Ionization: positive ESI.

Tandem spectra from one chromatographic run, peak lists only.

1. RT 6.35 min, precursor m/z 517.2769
**abundant, 25-100%** 121.0758 250.1185
**less abundant, 5-25%** 187.0875 232.1083 233.0911 251.1204 268.1322
**low abundance, 0-5%** 233.1109

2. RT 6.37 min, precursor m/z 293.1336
**abundant, 25-100%** 119.0480 136.0763 165.0545 182.0804 247.1016
**less abundant, 5-25%** 84.0470 101.0710 126.9809 136.0970 137.0806 143.0521 146.0595 146.0872 149.0234 149.0421 161.1009 166.1055 167.0796 179.0687 184.0915 197.1276 202.0858 219.0705 219.1081 235.8782 244.1118 272.0359 275.1224

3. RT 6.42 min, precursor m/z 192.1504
**abundant, 25-100%** 89.0394 103.0534 105.0699 107.0515 133.0663 135.0461 138.0642
**less abundant, 5-25%** 79.0522 90.0409 107.9609 112.1182 117.0321 117.0553 122.0361 131.0285 132.9579 135.0365 135.0578 154.0642 162.0505 163.0733 165.0261 174.0891 175.0518 176.0335 180.0738 188.9249 192.1473

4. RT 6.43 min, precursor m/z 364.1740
**abundant, 25-100%** 84.0392 131.0523 144.0766 145.0880 146.0598 159.0672 169.0896 172.0724 176.0714 200.0737 217.1012 218.0830 235.1073 302.1369 320.1528 320.1771 346.1369
**less abundant, 5-25%** 118.0655 130.0495 130.0657 142.0177 154.0813 158.0553 219.0896 233.1589 276.1263 303.1407 323.1133

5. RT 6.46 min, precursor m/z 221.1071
**abundant, 25-100%** 120.0452 161.0723 203.0816 204.0929
**less abundant, 5-25%** 89.0357 91.0538 93.0537 102.0398 103.0366 125.0528 131.0601 131.0711 132.9681 133.0620 136.9520 138.0353 143.0667 158.0582 159.0630 161.0602 162.9714 163.0411 169.9411 174.0821 180.0492 189.0764 203.1028 203.1205

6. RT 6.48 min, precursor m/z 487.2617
**abundant, 25-100%** 121.0741 203.0809 221.0925 323.1478
**less abundant, 5-25%** 86.0963 158.0880 164.0306 187.0904 220.1186 224.0676 226.0426 232.1058 235.9276 250.1206 253.0879 268.0913 269.1074 274.1863 293.0945 308.0594 313.1530 324.0165 335.0681 358.1992 385.2179 439.2773 469.2015 485.0608

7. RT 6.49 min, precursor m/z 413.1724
**abundant, 25-100%** 136.0629 162.0414 281.0979
**less abundant, 5-25%** 281.1200 282.1028

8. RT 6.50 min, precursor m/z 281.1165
**abundant, 25-100%** 149.0241 279.0924
**less abundant, 5-25%** 81.0698 97.0263 118.9460 121.0404 122.0341 136.0613 138.0488 142.9569 149.9855 150.0249 152.1058 171.0826 173.0525 178.0602 183.0340 187.0966 201.0460 207.0194 219.0585 220.0981 234.1124 242.0997 255.0155 263.1341 265.1443 279.1151

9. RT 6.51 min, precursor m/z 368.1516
**abundant, 25-100%** 106.0647 160.0432 175.0885 189.0724 191.0857 279.1141 307.1096 324.1421
**less abundant, 5-25%** 89.0198 91.0522 114.0374 118.0611 118.0698 128.0509 132.0807 144.0827 156.0887 158.0562 160.0544 161.0519 174.0594 174.0704 176.0972 209.0981 217.1714 261.1089 262.0901 308.1204

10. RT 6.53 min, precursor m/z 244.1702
**abundant, 25-100%** 85.0288 185.0813
**less abundant, 5-25%** 89.0718 99.9323 101.9656 109.0788 118.9092 119.0595 120.0806 134.0740 139.0741 148.1054 151.0673 152.0597 162.1071 168.0645 173.1330 179.0195 181.9480 182.0637 184.0936 185.0992 187.0841 200.1156 204.9476 206.0822 211.1565 215.1054

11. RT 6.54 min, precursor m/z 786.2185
**abundant, 25-100%** 136.0619 348.0664 439.1031 440.1075
**less abundant, 5-25%** 243.0749 250.0854 288.1024 342.1299 349.0820 359.1370 363.0132 370.2178 379.0652 396.1254 421.1069 439.1468 441.1151 457.1127 507.1404 520.9224 521.2858 536.1646 560.4992 561.6160 564.1184 570.6088 578.6894 616.9446

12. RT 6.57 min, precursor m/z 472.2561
**abundant, 25-100%** 104.0490 187.0893 188.0854 205.0996
**less abundant, 5-25%** 120.0722 157.1060 174.1214 184.0790 187.1113 190.0734 192.9928 194.0981 201.0913 210.0701 212.0628 224.0997 232.1035 257.0902 279.0722 296.9096 343.0168 356.0874 387.0980 400.0074 403.9544 414.2463 428.2082 472.2591

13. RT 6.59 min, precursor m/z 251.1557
**abundant, 25-100%** 103.0549 120.0803 188.1071 234.1135
**less abundant, 5-25%** 86.0591 91.0542 107.0474 121.0802 128.0491 131.0515 146.0625 166.0865 189.1113 204.0613 235.1195
**low abundance, 0-5%** 149.0595 186.0532 193.0892

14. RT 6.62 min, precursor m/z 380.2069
**abundant, 25-100%** 120.0816 133.0726 152.9660 179.0236 200.0658 202.1202 217.0496 220.0959 232.1294 235.1054 241.9307 250.8693 255.0986 261.0646 267.1898 278.1013 281.0500 281.8692 281.9772 290.1535 291.1818 297.1101 319.1240 320.1264 336.1351 350.0870 350.1643 358.9471

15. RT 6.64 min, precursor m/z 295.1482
**abundant, 25-100%** 120.0816 166.0873
**less abundant, 5-25%** 84.0453 103.0548 121.0840 130.0473 167.0815 186.0906 232.0984 278.1055
**low abundance, 0-5%** 167.0992 233.0996

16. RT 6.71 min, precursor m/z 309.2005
**abundant, 25-100%** 84.0448 141.0749 161.0796 168.1419 250.1073 265.1767 295.2001
**less abundant, 5-25%** 103.0412 103.0537 120.0840 131.0654 133.9677 134.0758 142.0651 147.0584 150.0811 155.1149 169.9890 173.0645 200.9589 209.1326 210.9563 216.8783 217.0857 225.9873 237.1613 262.0698 297.1470

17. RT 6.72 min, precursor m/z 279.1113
**abundant, 25-100%** 149.0217 176.9860 219.0555
**less abundant, 5-25%** 87.0992 89.9451 118.9442 122.0733 129.0699 135.0489 136.9520 138.0685 145.1009 150.0250 151.0315 153.9563 157.0388 158.9881 159.9719 172.0403 173.0524 174.9951 179.0033 179.9978 197.0116 203.0127 205.0155 220.0050 233.1145

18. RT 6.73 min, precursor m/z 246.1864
**abundant, 25-100%** 85.0283 187.0960
**less abundant, 5-25%** 144.1047 187.1223
**low abundance, 0-5%** 86.0992 160.9747 188.0149

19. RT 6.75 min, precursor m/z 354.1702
**abundant, 25-100%** 98.0589 121.0769 131.0619 163.0407 167.0689 167.0796 180.0795 181.0941 188.9859 197.9753 208.0764 210.0857 224.0974 225.1079 229.0978 236.8691 241.0220 250.1098 255.1695 258.1099 265.1081 267.0521 267.1047 268.9794 290.1301 292.0994 305.9029 336.1534

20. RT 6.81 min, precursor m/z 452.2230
**abundant, 25-100%** 121.0771 154.0889 191.0733 206.1129 232.0997 233.1023 234.1134 247.1602 250.1223 260.1194 379.1811
**less abundant, 5-25%** 116.0471 176.9792 184.0704 206.0937 216.0809 221.0781 224.1134 233.1565 262.1169 308.1168 345.1379 360.0821 366.1583 381.1335 391.1761 417.8653 435.1961

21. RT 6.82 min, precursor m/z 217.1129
**abundant, 25-100%** 144.0800 176.9859
**less abundant, 5-25%** 89.9697 100.9664 106.9706 112.1182 113.1026 114.9958 115.0549 130.0613 131.0741 131.1372 132.9914 138.0739 142.0650 142.0870 143.0737 143.0851 144.0407 144.1105 144.9534 177.9866 183.1145 187.0003 192.9949 194.9957 199.9944 201.0067

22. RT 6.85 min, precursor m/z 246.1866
**abundant, 25-100%** 85.0286 187.0974
**less abundant, 5-25%** 144.0998
**low abundance, 0-5%** 86.0315

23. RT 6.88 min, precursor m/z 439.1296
**abundant, 25-100%** 91.0518 95.0595 110.0716 168.0824 172.0872 173.1108 175.0498 175.0883 217.0970 218.1087 224.0951 224.1340 229.9745 234.1463 246.0314 247.1203 249.1242 264.0941 306.1198 307.0928 309.1700 334.1076 341.0633 341.1735 350.0268 393.2423 397.2516 401.0140

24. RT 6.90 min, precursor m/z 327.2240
**abundant, 25-100%** 104.0498 121.0741 173.0685 185.1294 208.1222 215.0940 215.1122 280.1663 308.1588
**less abundant, 5-25%** 105.0430 110.0707 123.0682 132.0469 133.0479 135.0098 136.0738 161.0737 177.0994 193.0672 197.1491 199.0430 207.0701 213.9619 225.1022 237.0788 239.9655 244.0353 257.0608

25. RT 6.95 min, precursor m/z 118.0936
**abundant, 25-100%** 92.0655 102.0522 105.0397
**less abundant, 5-25%** 89.0545

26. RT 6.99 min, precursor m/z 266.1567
**abundant, 25-100%** 85.0281 207.0653
**less abundant, 5-25%** 86.0324 105.0348 207.0904 208.0691 208.0715

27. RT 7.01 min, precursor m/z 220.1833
**abundant, 25-100%** 107.0528 143.0859 161.0960 163.0663 177.9866
**less abundant, 5-25%** 84.9595 100.9618 115.0516 116.9741 119.0495 120.9579 121.0690 123.9443 129.0681 132.0539 150.9713 153.9549 153.9665 158.9765 161.0737 163.0420 172.1052 174.1012 176.9853 178.1194 192.0836 202.0171 203.9101

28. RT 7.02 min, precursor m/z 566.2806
**abundant, 25-100%** 264.1006 266.1147
**less abundant, 5-25%** 128.0302 137.0713 175.0850 175.1085 187.0811 203.0934 253.1098 265.0984 267.1157 349.0165 349.9438 426.1453
**low abundance, 0-5%** 84.0813 109.0820 121.0791 130.0508 147.0955 176.0863 246.1059 318.0482 371.8130 376.8421 423.1138 445.9116 495.8074 520.0248

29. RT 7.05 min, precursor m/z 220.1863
**abundant, 25-100%** 91.0542 131.9765 136.9529 161.0573 161.0947 176.9870
**less abundant, 5-25%** 102.9449 107.0482 114.9777 116.9278 119.9599 120.0555 125.9687 135.9452 146.0706 148.9916 151.9774 158.9765 159.0943 163.0381 163.9796 178.1113 178.1215 179.1178 186.9731 187.9960 190.9629 193.1714

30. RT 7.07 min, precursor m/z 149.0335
**abundant, 25-100%** 91.0538 121.0310
**less abundant, 5-25%** 84.0434 90.9058 102.0538 102.1234 102.9480 108.9141 121.0454 132.0838 137.0449 145.0769 145.0898
